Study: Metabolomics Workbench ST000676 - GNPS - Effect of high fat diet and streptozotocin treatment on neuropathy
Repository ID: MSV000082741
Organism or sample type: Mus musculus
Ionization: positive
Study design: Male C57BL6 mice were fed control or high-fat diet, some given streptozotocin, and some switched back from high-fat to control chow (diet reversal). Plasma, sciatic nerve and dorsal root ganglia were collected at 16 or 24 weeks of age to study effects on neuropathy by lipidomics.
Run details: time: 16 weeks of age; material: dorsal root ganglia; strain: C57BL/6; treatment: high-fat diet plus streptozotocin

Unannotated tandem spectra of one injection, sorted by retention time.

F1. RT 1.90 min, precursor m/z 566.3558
strong (>30%): 508.3063 566.3548
medium (5-30%): 59.0611 367.2839 508.3459
weak (<5%): 184.0712 367.2652 367.3034

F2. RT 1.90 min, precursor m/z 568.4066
strong (>30%): 510.3541
medium (5-30%): 184.0718 568.4072
weak (<5%): 492.3415

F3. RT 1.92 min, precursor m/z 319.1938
strong (>30%): 319.1952
weak (<5%): 71.9507 81.0733 137.1389 150.1180 151.1114 155.1381 269.2146 270.2206 302.1713

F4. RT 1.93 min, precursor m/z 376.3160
strong (>30%): 376.3179
medium (5-30%): 318.2815 335.1733
weak (<5%): 59.0649 119.0845 121.0680 292.2028 335.1566 335.1933 341.3019 359.2537

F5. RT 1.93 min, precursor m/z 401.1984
strong (>30%): 401.1984
medium (5-30%): 59.0637 319.1976 341.0957 341.1866
weak (<5%): 85.0302 137.0965 240.2320 341.1735 352.2827 365.3279 383.3144

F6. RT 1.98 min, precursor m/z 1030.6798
strong (>30%): 1030.6833
medium (5-30%): 1019.7032
weak (<5%): 104.1076 445.1310 492.3357 510.3547 524.3599 532.3377 533.3655 549.3193 1020.6757 1020.7050 1021.7018 1022.4536 1027.3950

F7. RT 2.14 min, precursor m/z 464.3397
strong (>30%): 292.2993 310.3098 446.3015
medium (5-30%): 390.2737
weak (<5%): 155.0097 173.0211 462.8352

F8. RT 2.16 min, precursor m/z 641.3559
strong (>30%): 111.0908 641.3640
medium (5-30%): 508.2728
weak (<5%): 175.1236 301.1308 363.0706 363.2212 531.2894 537.1581

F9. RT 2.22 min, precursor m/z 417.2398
strong (>30%): 417.2407
medium (5-30%): 296.2003 297.2035 381.3117 399.3235
weak (<5%): 59.0628 149.0197 339.2257 357.2696

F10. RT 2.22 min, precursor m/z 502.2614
strong (>30%): 441.2047
medium (5-30%): 161.9646 315.1892 359.1997 401.2772 459.2153 459.2286 467.3727 485.2710 485.3433 485.3567
weak (<5%): 88.1099 111.0784 167.1062

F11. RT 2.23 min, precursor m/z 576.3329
strong (>30%): 576.3323
medium (5-30%): 119.0839 263.1272 279.1619 298.3434 411.1784 531.2703 540.2207 574.5325
weak (<5%): 133.0624 149.0251 150.0284 205.0858 206.0863 207.0930 280.1521 280.1648 281.1614 297.1924 298.3640 307.1213 397.2012 412.1778 413.2825 427.3082 515.1420 516.2138 523.8986

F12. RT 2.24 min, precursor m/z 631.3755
strong (>30%): 573.4203 631.3750
medium (5-30%): 101.1092 614.3740
weak (<5%): 101.0732 301.1278 301.1471 301.2098 352.2305 353.0986 353.2458 353.2684 353.3188 468.3619 519.2793 533.3550 571.1694 573.3456 596.4474 614.3460 629.3840

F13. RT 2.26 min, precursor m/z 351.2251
strong (>30%): 127.0744 351.2290
medium (5-30%): 121.0288 151.1031 239.2015 310.1662 334.3019
weak (<5%): 83.0918 84.0841 149.0525 152.0928 175.1495 291.2835 310.1788 310.2059 333.3061

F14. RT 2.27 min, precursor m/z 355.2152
strong (>30%): 295.1911
medium (5-30%): 355.2145
weak (<5%): 245.2278 296.1989

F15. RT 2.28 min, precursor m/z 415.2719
strong (>30%): 295.1932
medium (5-30%): 355.2124
weak (<5%): 119.0868 294.2710 296.1865 296.2001 355.2434

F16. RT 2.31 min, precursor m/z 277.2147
strong (>30%): 277.2169
medium (5-30%): 98.9754 133.0625 175.1136 217.0448
weak (<5%): 57.0718 59.0626 59.0729 69.0747 77.0428 119.0498 123.0406 135.0819 147.0795 149.0253 151.0789 157.0146 158.0113 159.1171 161.0986 203.1451 235.1620

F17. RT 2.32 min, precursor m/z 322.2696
strong (>30%): 322.2739
medium (5-30%): 262.9800 305.2449
weak (<5%): 101.0636 109.0959 123.1212 136.0820 234.1555 281.1933 287.2312 305.1982 305.2636

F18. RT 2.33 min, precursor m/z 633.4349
strong (>30%): 242.2873 573.3441 573.4110
medium (5-30%): 103.0892 242.2768 243.2842 243.2946 489.2694 573.4431
weak (<5%): 377.1196

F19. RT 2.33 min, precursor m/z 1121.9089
strong (>30%): 1116.2388 1116.5802 1121.8922
medium (5-30%): 201.1101 401.2077 529.2682 601.3223 730.3632 1092.0223
weak (<5%): 523.2312

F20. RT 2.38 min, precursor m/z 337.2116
strong (>30%): 59.0635
weak (<5%): 201.0491 280.3042 310.3094

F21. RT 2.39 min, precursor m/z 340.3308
strong (>30%): 59.0631 282.2801
medium (5-30%): 281.1595 299.2073 322.2160 322.2817 322.3070
weak (<5%): 60.0856 69.0745 88.1109 102.0915 123.1126 183.1377 267.2358 284.1747 287.1594 295.3076 298.3156 298.9632 305.2842 310.2662 322.2654 323.2085 323.2928

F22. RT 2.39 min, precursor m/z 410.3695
strong (>30%): 410.3696
medium (5-30%): 59.0636 132.1350 155.1104 310.1656 328.2216 328.2424 393.2557 393.3411
weak (<5%): 88.1179 132.1451 149.0330 155.1230 172.1517 357.2878 357.3007 369.1958 392.2683 393.2109 393.3859

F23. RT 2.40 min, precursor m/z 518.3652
strong (>30%): 159.0634 381.3008 441.3167 483.3713 518.3589
medium (5-30%): 104.1042 227.1259 240.2593 245.1345 245.1466 313.2629 433.1566 458.1504 459.2425 501.3456
weak (<5%): 109.1083 171.0968 262.9870 265.2621 459.2675 459.2931 501.3909

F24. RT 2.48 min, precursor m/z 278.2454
strong (>30%): 149.0245 278.2454
medium (5-30%): 158.0129 205.0867
weak (<5%): 98.9758 107.0880 121.0303 123.0774 133.1045 195.0698 218.0371 222.1244 237.0915 243.1203 261.2164 261.2425

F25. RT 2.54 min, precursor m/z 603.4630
strong (>30%): 321.2097 325.2716 603.4587
medium (5-30%): 542.2180 542.2405 545.3026 567.3075
weak (<5%): 59.0636 325.2258 543.2462 567.3387

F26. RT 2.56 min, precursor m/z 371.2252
strong (>30%): 371.2265
medium (5-30%): 59.0632 102.1284 270.2760 326.3035
weak (<5%): 60.0837 88.1138 123.0790 129.0520 173.1371 270.3143 272.2881 273.1073 298.2983 311.2214 311.2650 330.2536 335.2598 336.2882 336.3050 353.3308 353.3562 353.3832 354.2587 354.3039 354.3354 354.3477 369.1956

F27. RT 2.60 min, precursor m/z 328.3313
strong (>30%): 59.0627 310.3097 328.3316
medium (5-30%): 270.2801 292.2963 311.2935
weak (<5%): 59.0864 280.2937

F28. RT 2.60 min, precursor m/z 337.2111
strong (>30%): 59.0631 337.2126
medium (5-30%): 279.0954
weak (<5%): 59.0889 201.0408 215.1437 254.1527 319.2266

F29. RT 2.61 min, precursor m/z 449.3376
strong (>30%): 449.3375
medium (5-30%): 59.0626 171.1474 431.3605
weak (<5%): 59.0703 88.1110

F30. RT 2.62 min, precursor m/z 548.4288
strong (>30%): 270.2776 531.2746
medium (5-30%): 119.0851 397.1945
weak (<5%): 133.0622 235.1506 263.1257 279.1545 307.1220 411.1703 461.3802

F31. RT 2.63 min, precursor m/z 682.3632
strong (>30%): 682.3621
medium (5-30%): 581.2387 637.3100
weak (<5%): 184.0742 413.2708 495.4007 496.4144 497.2654 497.4069 553.3317 608.4099 609.4203 620.0303 622.0652 622.2581 629.5100 637.2823 647.3700 665.4413 665.4686 665.5145 680.2281

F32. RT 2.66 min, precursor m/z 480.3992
strong (>30%): 480.4023
medium (5-30%): 167.9939
weak (<5%): 81.0737 85.0296 88.1102 109.1020 144.0978 227.1337 281.0495 339.2807 339.3000 344.9337 427.3556 439.3261 445.3556 462.2516 462.2858 463.4026 478.8717

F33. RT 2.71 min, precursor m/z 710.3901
strong (>30%): 710.3947
medium (5-30%): 74.0992 525.4166 650.2244
weak (<5%): 296.9323 648.1169 650.2917 666.1625

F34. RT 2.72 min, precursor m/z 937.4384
strong (>30%): 301.1404 659.2870 937.4428
weak (<5%): 301.3251 875.2152 877.4297

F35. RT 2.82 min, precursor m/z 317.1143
strong (>30%): 317.1129
medium (5-30%): 121.0300 149.0600 256.9592
weak (<5%): 128.9525 135.1175 149.0912 215.1384 219.1432 282.2468 298.8774 299.1923 299.2313 299.2765

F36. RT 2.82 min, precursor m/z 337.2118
strong (>30%): 59.0625 337.2111
medium (5-30%): 279.0895

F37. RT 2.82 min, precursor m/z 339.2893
strong (>30%): 339.2910
medium (5-30%): 59.0621 123.1187 158.9974 256.9614
weak (<5%): 60.0684 98.9763 102.1217 114.9631 135.1220 184.1405 214.9532 219.0147 256.1257 256.9871 279.0381 280.0977 321.2041

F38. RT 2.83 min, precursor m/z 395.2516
strong (>30%): 117.1031 124.0827 135.0799 149.0662 235.0466 296.2989 377.1475
medium (5-30%): 85.0477 127.0864 252.1330

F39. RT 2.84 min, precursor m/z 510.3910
strong (>30%): 184.0718 449.2389
medium (5-30%): 104.1073 167.9783 467.2497 492.3441 493.3763
weak (<5%): 86.1008 124.9450 125.0000 166.0609

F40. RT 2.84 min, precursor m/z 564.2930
strong (>30%): 443.2202 504.2792 564.2945
medium (5-30%): 161.9605 461.2246
weak (<5%): 285.1602 355.8810 392.3015 546.3184

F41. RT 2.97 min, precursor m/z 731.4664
strong (>30%): 722.9514 731.4706
medium (5-30%): 714.4242
weak (<5%): 256.2972 291.2397 602.2980 651.3758 659.8991 671.2646 713.4697 714.4538 723.4612 729.1366 729.3411 729.3634

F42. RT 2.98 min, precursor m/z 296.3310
strong (>30%): 149.0231
medium (5-30%): 205.0846 279.1594 296.3301
weak (<5%): 121.0282

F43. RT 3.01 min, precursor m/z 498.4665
strong (>30%): 440.4080
medium (5-30%): 59.0626 88.1155 256.3065 344.9415 372.9725 422.3936 463.3939 480.4077
weak (<5%): 74.0973 83.0859 256.2991 319.2970 372.9886 378.2940 454.2142 481.4229

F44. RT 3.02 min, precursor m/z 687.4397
strong (>30%): 678.9242 687.4409
medium (5-30%): 291.2263 391.2780 392.2868 409.3109
weak (<5%): 149.0192 247.2054 279.1588 296.3195 297.3268 408.3063 607.3305 615.8649 670.3525 670.4998 679.4387

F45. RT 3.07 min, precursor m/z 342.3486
strong (>30%): 301.1396
medium (5-30%): 59.0631 325.3080
weak (<5%): 284.2924 324.3551

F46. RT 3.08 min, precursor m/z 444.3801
strong (>30%): 59.0629 444.3793
medium (5-30%): 310.2149 427.3559
weak (<5%): 88.1115 185.1078 302.1545 309.2047 321.2770 325.3758 327.2677 341.2534 367.3207 384.0862 384.3421 386.3634 395.3288 409.3596 426.2988 427.2800 427.3740

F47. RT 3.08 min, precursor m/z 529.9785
strong (>30%): 529.9780
medium (5-30%): 140.1428 473.9191
weak (<5%): 58.0704

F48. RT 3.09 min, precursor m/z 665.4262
strong (>30%): 656.9118 665.4271
medium (5-30%): 247.1999 593.8541
weak (<5%): 256.3071 257.0750 291.2346 387.3183 605.1511 657.4192 657.4363

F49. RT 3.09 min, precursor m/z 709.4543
strong (>30%): 637.8818 700.9340
medium (5-30%): 85.0990 184.0700 256.2964 291.2285 341.2013 649.2394 700.9572
weak (<5%): 328.9820 573.1878 650.4845 697.4048 701.4550

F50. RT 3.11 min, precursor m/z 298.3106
strong (>30%): 298.3112
medium (5-30%): 149.0217 150.0262 151.0291 256.2626 281.1621
weak (<5%): 57.0729 69.0738 84.0791 88.1166 97.1002 98.9732 102.1237 127.0855 143.1236 168.0080 196.9148 197.1301 206.0840 207.0859 207.0974 238.2525 256.1625 256.9653 263.2052 281.1856 281.2138

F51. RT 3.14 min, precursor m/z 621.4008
strong (>30%): 612.8904 621.3987
medium (5-30%): 291.2319 342.3723 343.3720
weak (<5%): 71.0889 85.1011 121.0621 209.1160 247.2046 256.3005 301.1373 324.3548 342.3250 343.1768 343.4070 352.3006 366.3334 367.2643 486.7520 541.3036 549.8277 561.1528 563.3098 604.3949 613.3932
